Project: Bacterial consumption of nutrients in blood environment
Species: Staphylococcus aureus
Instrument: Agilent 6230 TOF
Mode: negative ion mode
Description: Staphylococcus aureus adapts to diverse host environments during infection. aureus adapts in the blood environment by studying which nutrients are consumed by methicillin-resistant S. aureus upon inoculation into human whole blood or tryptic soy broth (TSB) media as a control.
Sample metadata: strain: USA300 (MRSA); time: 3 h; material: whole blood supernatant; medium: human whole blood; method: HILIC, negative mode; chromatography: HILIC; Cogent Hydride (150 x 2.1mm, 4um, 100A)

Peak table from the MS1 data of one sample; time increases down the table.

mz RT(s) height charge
711.929 156 7.9e3 -
605.318 156 7.9e3 -
700.199 156 7.7e3 -
284.043 156 6.3e3 -
625.288 157 1.5e4 -
339.097 157 1.3e4 -
446.973 157 1.2e4 -
277.039 157 8.5e3 -
912.946 157 8.2e3 -
526.250 157 6.6e3 -
187.004 158 2.7e4 -
667.969 158 2.0e4 -
667.298 158 1.3e4 -
1037.981 158 1.1e4 -
792.986 158 1.0e4 -
673.194 158 6.9e3 -
251.019 159 3.4e4 -
450.197 159 3.2e4 -
619.008 159 3.0e4 1
250.025 159 2.7e4 -
569.989 159 2.0e4 -
722.041 159 1.8e4 -
624.064 159 1.4e4 -
841.999 159 1.3e4 -
464.212 159 1.2e4 -
501.047 159 9.6e3 -
603.301 159 9.5e3 -
1045.010 159 9.0e3 -
293.038 159 8.8e3 -
646.044 159 8.4e3 -
299.967 159 8.0e3 -
635.044 159 6.7e3 -
822.018 159 6.2e3 -
724.038 159 6.1e3 -
126.003 160 3.5e4 -
499.051 160 3.4e4 -
493.994 160 3.0e4 -
591.971 160 2.7e4 1
304.069 160 2.7e4 -
695.004 160 2.2e4 -
